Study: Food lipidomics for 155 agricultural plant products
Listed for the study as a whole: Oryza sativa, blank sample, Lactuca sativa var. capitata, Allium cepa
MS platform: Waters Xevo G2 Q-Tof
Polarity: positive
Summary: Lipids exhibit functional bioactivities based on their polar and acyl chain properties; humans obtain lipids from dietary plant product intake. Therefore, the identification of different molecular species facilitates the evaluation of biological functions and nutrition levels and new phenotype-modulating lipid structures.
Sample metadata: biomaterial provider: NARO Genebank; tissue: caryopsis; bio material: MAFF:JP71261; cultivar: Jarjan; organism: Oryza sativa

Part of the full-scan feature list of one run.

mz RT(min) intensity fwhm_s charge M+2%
1018.968 11.76 9.1e2 2 - -
371.308 11.76 8.8e2 4 - -
211.124 11.76 1.1e3 2 - -
115.081 11.76 6.0e2 3 - -
399.352 11.77 1.0e3 4 - -
995.896 11.77 9.5e2 7 - -
1005.950 11.77 6.8e2 4 - -
1012.878 11.77 6.0e2 8 - -
188.959 11.78 1.6e3 27 - -
258.126 11.78 8.4e2 2 - -
111.090 11.78 6.9e2 2 - -
1032.972 11.78 1.1e3 5 1 -
201.113 11.78 6.8e2 8 - -
444.405 11.78 6.8e2 4 - -
102.092 11.78 6.4e2 10 - -
1005.932 11.78 6.1e2 2 - -
227.127 11.79 1.5e3 12 - -
239.129 11.79 8.2e2 2 - -
252.189 11.79 6.3e2 3 - -
183.104 11.80 9.1e2 4 - -
114.093 11.82 6.9e2 7 - -
876.791 11.82 6.7e2 2 - -
149.020 11.83 1.4e3 5 - -
1019.949 11.84 1.3e3 2 - -
996.913 11.84 7.4e2 4 - -
195.139 11.85 7.0e2 8 - -
255.121 11.85 6.5e2 3 - -
169.092 11.86 8.3e2 4 - -
288.179 11.87 7.4e2 3 - -
193.144 11.88 1.3e3 9 - -
1037.882 11.88 7.6e2 8 - -
1021.955 11.88 6.8e2 6 - -
1038.900 11.89 6.8e2 4 - -
1021.901 11.90 1.6e3 6 - -
1022.924 11.90 1.4e3 2 - -
195.120 11.90 7.7e2 3 - -
329.006 11.90 7.6e2 2 - -
824.774 11.90 6.2e2 3 - -
1042.969 11.92 6.0e2 4 - -
1057.986 11.93 1.6e3 11 - -
123.081 11.93 9.6e2 4 - -
309.237 11.94 1.3e3 4 - -
1044.986 11.94 6.9e2 10 - -
876.795 11.95 8.1e2 5 - -
102.094 11.95 7.9e2 4 - -
157.087 11.95 6.6e2 4 - -
371.319 11.96 1.1e3 8 - -
151.097 11.96 9.9e2 5 - -
227.128 11.97 1.0e3 2 - -
990.954 11.97 7.2e2 2 - -
1021.930 11.98 1.1e3 2 - -
875.778 11.98 6.5e2 2 - -
399.345 11.98 1.1e3 10 - -
444.406 11.98 8.3e2 8 - -
310.235 11.98 5.9e2 2 - -
155.107 11.99 1.2e3 7 - -
902.804 11.99 8.1e2 1 - -
1057.970 11.99 1.2e3 5 - -
183.102 11.99 9.9e2 5 - -
211.134 11.99 7.0e2 12 - -
167.034 11.99 6.3e2 2 - -
400.339 12.00 6.0e2 2 - -
129.103 12.01 1.5e3 33 - -
1021.908 12.01 8.4e2 2 - -
1196.104 12.01 7.6e2 2 - -
420.319 12.01 1.6e3 7 - -
171.149 12.01 1.3e3 21 - -
413.268 12.01 1.1e3 10 - -
130.159 12.01 7.6e2 3 - -
114.094 12.01 7.0e2 7 - -
1068.992 12.01 6.9e2 4 - -
188.960 12.02 1.4e3 6 - -
151.100 12.02 1.1e3 2 - -
1044.974 12.02 8.8e2 5 - -
229.151 12.02 6.8e2 2 - -
199.168 12.02 8.2e2 1 - -
237.177 12.02 6.8e2 4 - -
227.129 12.03 1.4e3 11 - -
399.344 12.03 1.3e3 7 - -
900.805 12.03 7.7e2 3 - -
1069.987 12.03 6.8e2 2 - -
309.224 12.03 6.1e2 3 - -
193.147 12.04 8.7e2 2 - -
197.117 12.04 7.2e2 2 - -
850.776 12.04 7.2e2 2 - -
328.261 12.04 6.3e2 3 - -
171.148 12.05 1.0e3 2 - -
185.116 12.05 8.8e2 4 - -
241.138 12.05 7.1e2 2 - -
876.792 12.05 7.3e2 4 - -
428.378 12.06 8.7e2 3 - -
260.147 12.06 6.6e2 2 - -
1043.974 12.07 1.6e3 7 - -
183.105 12.08 1.5e3 3 - -
874.791 12.08 1.0e3 1 - -
117.090 12.08 7.7e2 2 - -
420.321 12.08 1.5e3 2 1 -
1044.997 12.08 9.5e2 2 - -
171.153 12.08 8.9e2 1 - -
225.112 12.08 7.7e2 3 - -
211.129 12.08 9.8e2 3 - -
444.396 12.08 8.0e2 1 - -
428.385 12.08 7.0e2 4 - -
260.152 12.09 8.6e2 4 - -
139.046 12.09 6.4e2 3 - -
1017.964 12.10 1.3e3 2 - -
217.108 12.10 1.1e3 1 - -
413.261 12.10 1.1e3 6 - -
195.121 12.10 8.6e2 3 - -
171.150 12.10 7.5e2 1 - -
111.090 12.10 7.3e2 3 - -
241.144 12.10 6.0e2 3 - -
211.092 12.11 7.6e2 3 - -
185.118 12.11 6.7e2 2 - -
169.086 12.11 1.2e3 15 - -
478.358 12.11 7.5e2 3 - -
130.158 12.11 6.5e2 2 - -
274.161 12.12 9.7e2 2 - -
318.188 12.12 9.2e2 1 - -
114.090 12.12 7.9e2 3 - -
155.107 12.12 7.6e2 3 - -
205.089 12.12 6.3e2 4 - -
211.135 12.13 8.6e2 4 - -
195.134 12.13 6.6e2 2 - -
1044.994 12.13 6.3e2 2 - -
193.146 12.14 1.2e3 5 - -
207.158 12.14 6.0e2 3 - -
102.093 12.14 6.3e2 1 - -
171.127 12.15 6.3e2 3 - -
129.094 12.15 5.9e2 2 - -
195.123 12.15 7.3e2 3 - -
309.233 12.15 6.0e2 3 - -
288.177 12.16 5.9e2 3 - -
371.314 12.17 9.0e2 4 - -
416.368 12.17 6.0e2 3 - -
1005.942 12.18 7.0e2 2 - -
114.090 12.18 5.9e2 5 - -
171.152 12.18 9.0e2 6 - -
1042.961 12.18 8.2e2 2 1 -
420.323 12.18 1.5e3 1 - -
413.265 12.18 6.7e2 6 - -
211.137 12.18 6.1e2 3 - -
169.121 12.18 6.0e2 2 - -
251.186 12.19 1.7e3 4 - -
399.345 12.19 1.3e3 9 - -
193.147 12.19 9.3e2 2 - -
139.112 12.19 7.5e2 2 - -
269.240 12.20 6.7e2 1 - -
190.959 12.21 1.6e3 13 - -
195.122 12.21 8.1e2 4 - -
185.117 12.21 7.2e2 4 - -
393.289 12.21 6.0e2 3 - -
205.089 12.21 6.0e2 3 - -
151.095 12.22 9.9e2 3 - -
171.138 12.22 9.8e2 2 - -
152.069 12.22 6.2e2 2 - -
157.084 12.22 7.7e2 4 - -
309.228 12.23 7.5e2 7 - -
207.159 12.24 6.4e2 3 - -
241.150 12.24 9.3e2 2 - -
197.122 12.25 7.6e2 2 - -
260.148 12.25 7.0e2 2 - -
130.158 12.25 6.9e2 2 - -
444.399 12.25 1.3e3 4 - -
371.319 12.25 9.2e2 5 - -
371.313 12.26 1.1e3 2 - -
167.108 12.26 6.8e2 3 - -
171.146 12.26 1.1e3 6 - -
102.092 12.26 7.2e2 3 - -
229.143 12.27 7.2e2 3 - -
207.164 12.27 6.7e2 3 - -
280.167 12.27 6.4e2 2 - -
449.339 12.28 1.0e3 2 - -
209.119 12.28 6.8e2 3 - -
399.341 12.29 1.6e3 2 1 -
267.142 12.29 6.1e2 3 - -
477.369 12.29 7.5e2 2 - -
205.086 12.29 6.8e2 5 - -
449.344 12.29 1.0e3 5 - -
183.104 12.30 7.6e2 3 - -
877.809 12.30 6.6e2 1 - -
139.076 12.30 9.2e2 1 - -
169.087 12.31 1.4e3 9 - -
205.084 12.31 8.8e2 2 - -
413.263 12.31 6.4e2 2 - -
211.133 12.32 1.3e3 5 - -
280.166 12.32 7.8e2 2 - -
371.314 12.32 8.6e2 4 - -
444.406 12.32 7.6e2 5 - -
876.791 12.33 6.3e2 4 - -
155.106 12.34 7.9e2 3 - -
252.193 12.34 7.5e2 2 - -
274.162 12.34 7.2e2 1 - -
227.200 12.34 6.9e2 3 - -
874.785 12.34 6.0e2 6 - -
129.103 12.35 1.5e3 10 - -
167.104 12.35 6.9e2 4 - -
449.333 12.35 9.3e2 2 - -
428.381 12.35 6.5e2 5 - -
262.047 12.36 6.4e2 2 - -
163.134 12.36 6.4e2 2 - -
195.103 12.36 6.0e2 3 - -
195.122 12.36 7.4e2 6 - -
107.071 12.36 6.7e2 2 - -
183.101 12.37 1.1e3 1 - -
193.144 12.37 1.1e3 2 - -
223.137 12.37 6.5e2 2 - -
399.348 12.37 1.1e3 5 - -
245.140 12.38 5.9e2 3 - -
227.128 12.39 1.4e3 3 - -
201.111 12.39 8.0e2 2 - -
125.934 12.39 6.6e2 2 - -
169.088 12.39 1.1e3 3 - -
371.317 12.39 9.3e2 4 - -
205.086 12.39 8.9e2 3 - -
450.354 12.40 6.6e2 6 - -
114.091 12.40 6.0e2 5 - -
444.405 12.41 1.0e3 5 - -
420.319 12.41 1.8e3 18 - -
225.107 12.41 9.5e2 2 - -
171.148 12.42 1.1e3 6 - -
413.270 12.42 6.6e2 2 - -
151.098 12.43 1.5e3 4 - -
169.089 12.43 1.1e3 4 - -
167.033 12.43 6.6e2 1 - -
171.103 12.43 5.9e2 3 - -
103.113 12.43 1.2e3 20 - -
111.093 12.43 1.1e3 2 - -
902.812 12.43 1.1e3 2 - -
155.109 12.43 7.0e2 2 - -
399.345 12.44 9.8e2 2 - -
193.145 12.44 1.4e3 5 - -
327.008 12.44 7.0e2 2 - -
169.082 12.45 8.7e2 1 - -
213.116 12.45 7.0e2 3 - -
195.126 12.45 6.8e2 5 - -
207.159 12.45 6.6e2 4 - -
187.094 12.45 6.3e2 2 - -
139.045 12.45 6.2e2 3 - -
413.268 12.45 1.3e3 4 - -
444.399 12.45 7.1e2 2 - -
235.158 12.46 7.6e2 1 - -
876.796 12.46 6.5e2 1 - -
449.342 12.46 1.1e3 3 - -
205.089 12.46 6.0e2 4 - -
183.101 12.47 1.1e3 8 - -
393.283 12.47 6.3e2 2 - -
190.956 12.48 1.1e3 2 - -
399.345 12.49 1.3e3 4 1 -
155.106 12.49 8.2e2 1 - -
199.169 12.49 7.0e2 2 - -
327.084 12.49 6.9e2 2 - -
517.286 12.50 6.7e2 2 - -
485.430 12.50 6.0e2 2 - -
156.113 12.51 6.7e2 3 - -
309.230 12.51 6.4e2 2 - -
211.135 12.51 8.8e2 4 - -
227.125 12.51 6.9e2 2 - -
371.320 12.51 6.7e2 3 - -
193.145 12.52 1.3e3 2 - -
255.119 12.52 6.0e2 2 - -
139.042 12.53 7.8e2 2 - -
902.830 12.53 7.6e2 2 - -
229.147 12.53 6.6e2 7 - -
182.187 12.53 6.7e2 1 - -
117.091 12.53 6.6e2 5 - -
123.081 12.54 7.0e2 4 - -
171.142 12.54 8.0e2 2 - -
164.965 12.55 9.5e2 2 - -
421.324 12.55 6.7e2 3 - -
413.271 12.55 6.4e2 2 1 -
205.092 12.56 6.3e2 2 - -
1019.969 12.56 1.5e3 6 - -
190.960 12.56 1.3e3 7 - -
227.129 12.56 1.1e3 6 - -
449.338 12.57 8.9e2 3 - -
1020.988 12.57 7.5e2 3 - -
205.085 12.57 6.2e2 6 - -
399.347 12.58 1.2e3 3 - -
151.101 12.58 8.5e2 4 - -
1044.991 12.58 7.9e2 3 - -
227.203 12.58 7.3e2 2 - -
371.320 12.58 6.0e2 2 - -
183.106 12.59 1.3e3 2 - -
171.149 12.59 1.1e3 7 - -
478.377 12.59 7.9e2 2 - -
185.119 12.60 6.4e2 14 - -
129.104 12.61 1.6e3 13 - -
420.316 12.61 1.5e3 4 - -
217.111 12.61 6.8e2 2 - -
193.143 12.61 1.1e3 5 - -
309.227 12.61 7.2e2 3 - -
201.115 12.61 6.1e2 6 - -
139.049 12.61 7.0e2 2 - -
237.171 12.61 6.0e2 4 - -
1020.976 12.62 7.8e2 2 - -
293.182 12.62 7.5e2 3 - -
1044.985 12.62 1.5e3 3 - -
227.128 12.62 1.0e3 5 - -
371.302 12.63 7.3e2 1 - -
1018.978 12.63 1.0e3 3 - -
102.093 12.63 7.9e2 6 - -
157.089 12.63 7.4e2 2 - -
444.409 12.64 8.3e2 2 - -
428.373 12.64 6.3e2 3 - -
183.103 12.64 8.7e2 4 - -
211.133 12.64 1.1e3 6 - -
441.297 12.64 7.4e2 1 - -
229.142 12.64 7.2e2 3 - -
116.106 12.64 6.8e2 2 - -
157.083 12.64 6.7e2 2 - -
139.053 12.64 6.2e2 2 - -
1045.999 12.65 8.8e2 1 - -
225.112 12.65 5.9e2 5 - -
171.149 12.65 1.1e3 5 - -
213.110 12.65 7.5e2 2 - -
125.105 12.66 6.0e2 2 - -
125.110 12.66 7.7e2 2 - -
872.762 12.66 6.4e2 2 - -
123.082 12.67 7.2e2 4 - -
205.086 12.67 6.6e2 3 - -
167.105 12.67 7.9e2 2 - -
255.160 12.67 6.3e2 1 - -
199.174 12.67 6.2e2 2 - -
114.093 12.67 6.0e2 2 - -
119.089 12.68 7.1e2 1 - -
111.083 12.68 6.4e2 2 - -
185.122 12.68 6.5e2 1 - -
209.114 12.68 6.8e2 1 - -
111.091 12.69 1.0e3 1 - -
286.164 12.69 6.4e2 2 - -
309.228 12.69 5.9e2 8 - -
102.090 12.70 8.7e2 2 - -
205.090 12.70 9.3e2 2 - -
165.087 12.70 6.9e2 1 - -
183.104 12.71 1.2e3 3 - -
195.122 12.71 8.3e2 10 - -
182.191 12.71 6.8e2 1 - -
280.170 12.71 6.0e2 3 - -
441.305 12.71 7.0e2 3 - -
155.109 12.71 6.5e2 8 - -
399.348 12.72 7.2e2 5 - -
288.183 12.72 9.9e2 2 - -
413.272 12.72 9.3e2 6 - -
205.088 12.73 9.0e2 4 - -
251.190 12.73 1.5e3 2 - -
227.134 12.73 1.5e3 4 - -
129.101 12.73 1.4e3 3 - -
151.097 12.73 9.7e2 17 - -
213.152 12.74 9.3e2 2 - -
241.141 12.74 6.4e2 1 - -
211.132 12.74 1.3e3 2 - -
413.261 12.75 1.1e3 4 - -
225.151 12.75 6.8e2 2 - -
392.288 12.75 1.7e3 4 - -
197.150 12.75 8.3e2 2 - -
311.185 12.75 6.2e2 2 - -
185.119 12.76 7.0e2 3 - -
129.107 12.76 6.4e2 2 - -
225.111 12.77 7.8e2 3 - -
225.114 12.77 7.1e2 5 - -
155.106 12.78 6.4e2 4 - -
228.193 12.79 1.6e3 2 - -
188.960 12.79 1.3e3 6 - -
239.132 12.79 8.9e2 2 - -
255.156 12.79 8.2e2 3 - -
109.095 12.79 6.0e2 3 - -
255.161 12.79 8.0e2 2 - -
304.175 12.79 6.2e2 1 - -
228.198 12.80 1.7e3 3 - -
129.104 12.80 1.6e3 3 - -
139.050 12.80 9.1e2 3 - -
201.113 12.80 9.0e2 1 - -
420.320 12.80 7.3e2 4 - -
114.092 12.80 6.8e2 2 - -
262.163 12.80 6.7e2 4 - -
251.185 12.80 1.4e3 5 - -
183.101 12.80 1.2e3 8 - -
225.110 12.80 8.6e2 2 - -
183.141 12.81 8.2e2 1 - -
171.103 12.81 6.6e2 7 - -
239.126 12.81 6.0e2 2 - -
197.117 12.82 7.1e2 1 - -
213.112 12.82 6.2e2 4 - -
207.160 12.82 5.9e2 4 - -
123.079 12.82 8.5e2 3 - -
101.062 12.82 8.1e2 3 - -
139.052 12.82 6.6e2 3 - -
171.148 12.83 9.7e2 4 - -
209.120 12.83 7.7e2 4 - -
288.183 12.83 7.5e2 2 - -
172.136 12.84 6.0e2 2 - -
513.827 12.84 8.9e2 2 - -
205.086 12.84 6.0e2 2 - -
512.853 12.85 1.4e3 1 - -
573.906 12.85 9.9e2 2 - -
213.149 12.85 6.3e2 3 - -
234.055 12.85 1.4e3 2 - -
215.025 12.85 6.9e2 4 - -
570.916 12.85 6.7e2 1 - -
